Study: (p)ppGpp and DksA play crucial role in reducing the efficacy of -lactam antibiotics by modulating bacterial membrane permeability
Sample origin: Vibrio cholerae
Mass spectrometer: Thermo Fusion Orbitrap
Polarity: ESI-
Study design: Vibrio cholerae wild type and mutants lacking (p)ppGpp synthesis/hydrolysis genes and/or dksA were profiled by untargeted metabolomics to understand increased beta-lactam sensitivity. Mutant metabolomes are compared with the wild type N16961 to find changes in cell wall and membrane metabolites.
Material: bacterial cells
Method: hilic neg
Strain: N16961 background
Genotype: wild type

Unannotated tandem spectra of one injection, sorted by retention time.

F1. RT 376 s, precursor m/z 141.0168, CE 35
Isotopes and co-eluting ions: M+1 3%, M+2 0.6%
  59.0135 | 100

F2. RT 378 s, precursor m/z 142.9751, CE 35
  59.0135 | 100
  78.9585 | 5

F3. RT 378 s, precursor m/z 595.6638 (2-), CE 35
  50.3526 | 7
  50.9241 | 8
  51.0606 | 8
  52.5713 | 7
  74.4517 | 7
  78.9587 | 61
  82.7220 | 8
  87.9890 | 8
  96.9098 | 8
  96.9691 | 15
  111.0194 | 12
  116.6287 | 8
  121.3626 | 8
  125.2564 | 8
  125.2767 | 7
  128.0352 | 8
  130.4326 | 7
  140.1412 | 8
  158.9250 | 30
  241.3628 | 8
  272.9577 | 17
  278.2463 | 8
  281.6701 | 8
  323.0292 | 15
  338.4412 | 9
  362.0528 | 9
  384.9832 | 16
  402.9944 | 23
  462.6068 | 8
  595.6641 | 100
  603.2643 | 20
  744.4259 | 8
  838.4213 | 9
  857.9174 | 8

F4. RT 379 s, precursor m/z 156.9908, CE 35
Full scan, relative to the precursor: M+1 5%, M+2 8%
  59.0135 | 100

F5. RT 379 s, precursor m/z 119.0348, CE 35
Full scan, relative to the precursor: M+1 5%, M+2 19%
  59.0135 | 100

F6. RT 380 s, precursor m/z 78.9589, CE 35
  50.4695 | 4
  62.1587 | 3
  62.9637 | 5
  68.8460 | 3
  78.9587 | 100

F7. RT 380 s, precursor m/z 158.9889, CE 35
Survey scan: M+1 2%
  59.0135 | 100
  61.0178 | 6

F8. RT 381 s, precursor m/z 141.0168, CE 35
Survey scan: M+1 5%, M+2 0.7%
  59.0135 | 100

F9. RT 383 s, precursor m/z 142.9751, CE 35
  59.0135 | 100
  78.9588 | 9
  80.9163 | 4
  96.9690 | 6

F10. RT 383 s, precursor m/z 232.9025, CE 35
  59.0134 | 10
  78.9587 | 79
  96.9693 | 100

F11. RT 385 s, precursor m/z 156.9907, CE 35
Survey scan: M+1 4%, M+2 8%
  59.0135 | 100

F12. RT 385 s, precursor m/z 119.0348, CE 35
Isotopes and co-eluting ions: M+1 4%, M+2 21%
  59.0135 | 100

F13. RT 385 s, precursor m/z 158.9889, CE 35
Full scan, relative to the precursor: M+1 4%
  59.0135 | 100
  61.0176 | 5

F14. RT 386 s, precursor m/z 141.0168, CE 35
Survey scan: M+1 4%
  59.0135 | 100

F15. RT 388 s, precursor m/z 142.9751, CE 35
  59.0135 | 100
  78.9587 | 9
  96.9690 | 4

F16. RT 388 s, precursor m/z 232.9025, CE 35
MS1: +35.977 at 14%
  59.0133 | 13
  78.9587 | 76
  93.0829 | 4
  96.9692 | 100

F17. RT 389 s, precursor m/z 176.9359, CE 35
  53.0115 | 23
  53.5402 | 25
  59.0133 | 50
  59.2172 | 25
  63.6643 | 23
  76.2475 | 23
  78.9584 | 100
  99.1664 | 24
  146.7881 | 26
  174.3221 | 25

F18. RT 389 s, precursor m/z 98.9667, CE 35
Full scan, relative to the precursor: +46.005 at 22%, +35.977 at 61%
  60.9928 | 100
  65.9145 | 17
  78.9585 | 37
  80.9628 | 63

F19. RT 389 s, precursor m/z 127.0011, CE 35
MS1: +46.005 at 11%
  59.0135 | 100
  66.1963 | 10
  79.1254 | 8
  93.5081 | 9
  96.0076 | 9

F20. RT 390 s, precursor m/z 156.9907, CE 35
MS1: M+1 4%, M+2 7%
  59.0135 | 100

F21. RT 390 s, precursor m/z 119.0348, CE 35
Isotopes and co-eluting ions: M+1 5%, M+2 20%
  59.0135 | 100

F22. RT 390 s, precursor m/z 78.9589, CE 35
  56.4630 | 5
  57.5165 | 5
  62.7988 | 6
  62.9637 | 8
  70.0927 | 5
  78.9587 | 100

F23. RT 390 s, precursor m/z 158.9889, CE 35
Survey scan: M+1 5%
  59.0135 | 100
  61.0177 | 6

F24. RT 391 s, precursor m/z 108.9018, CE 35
  52.6741 | 96
  57.5957 | 87
  64.9982 | 81
  65.1181 | 95
  65.6813 | 100
  67.1203 | 89
  73.4077 | 93
  73.6588 | 85

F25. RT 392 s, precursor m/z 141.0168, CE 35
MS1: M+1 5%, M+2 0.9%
  59.0135 | 100

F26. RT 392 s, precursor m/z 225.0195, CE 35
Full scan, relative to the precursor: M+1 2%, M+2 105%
  55.9804 | 11
  59.0134 | 51
  70.9457 | 90
  94.0174 | 56
  129.9940 | 100

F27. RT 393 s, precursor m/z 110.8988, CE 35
  52.0964 | 98
  53.3119 | 91
  55.5864 | 94
  56.6142 | 96
  69.8317 | 100

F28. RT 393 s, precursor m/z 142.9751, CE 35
  59.0135 | 100
  78.9586 | 4

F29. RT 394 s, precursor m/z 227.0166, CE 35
  59.0135 | 100
  70.0830 | 10
  70.9456 | 11
  72.9426 | 25
  94.0171 | 19
  129.9941 | 13
  131.9910 | 36
  166.9833 | 19
  194.9573 | 9
  196.2169 | 9
  213.7652 | 9

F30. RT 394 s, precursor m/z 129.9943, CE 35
  50.8805 | 73
  66.9576 | 68
  72.6062 | 76
  72.6520 | 85
  80.6404 | 76
  83.7734 | 95
  89.4529 | 82
  99.3619 | 83
  102.2665 | 100
  104.3940 | 75

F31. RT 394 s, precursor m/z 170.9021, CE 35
  78.9587 | 100
  96.9692 | 35

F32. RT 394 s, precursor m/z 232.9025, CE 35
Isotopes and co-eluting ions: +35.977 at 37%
  59.0135 | 32
  61.9849 | 7
  78.9587 | 83
  96.9692 | 100
  101.8516 | 6
  161.0599 | 9
  228.0386 | 7

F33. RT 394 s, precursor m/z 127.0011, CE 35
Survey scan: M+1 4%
  51.5055 | 8
  55.2265 | 9
  55.4692 | 8
  59.0135 | 100
  60.5491 | 9
  67.7763 | 8
  74.4851 | 8
  88.8409 | 10
  93.9708 | 9
  99.6756 | 8
  103.1264 | 8
  104.4759 | 8

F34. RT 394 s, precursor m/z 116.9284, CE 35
  59.0133 | 64
  64.9569 | 22
  73.0290 | 45
  99.9252 | 100
  116.9278 | 84

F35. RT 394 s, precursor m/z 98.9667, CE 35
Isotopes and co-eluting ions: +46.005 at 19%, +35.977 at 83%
  55.4452 | 18
  57.1700 | 17
  60.9928 | 100
  61.4262 | 18
  61.5884 | 17
  66.1351 | 18
  71.4353 | 16
  80.9628 | 33

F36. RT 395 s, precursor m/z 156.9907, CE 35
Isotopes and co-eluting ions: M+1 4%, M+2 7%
  59.0135 | 100

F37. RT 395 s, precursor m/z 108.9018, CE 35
  50.9720 | 75
  53.3109 | 73
  54.0797 | 90
  56.8700 | 81
  67.1405 | 79
  75.8384 | 91
  81.2659 | 84
  89.6707 | 87
  91.1228 | 80
  97.7176 | 100
  102.4294 | 84
  106.6247 | 77

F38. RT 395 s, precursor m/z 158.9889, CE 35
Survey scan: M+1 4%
  59.0135 | 100
  61.0178 | 6

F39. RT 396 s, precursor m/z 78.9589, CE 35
  62.9636 | 10
  64.3675 | 8
  66.4553 | 12
  78.9587 | 100

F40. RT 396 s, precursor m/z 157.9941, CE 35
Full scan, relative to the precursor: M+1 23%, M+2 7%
  59.0135 | 100
  60.0168 | 33
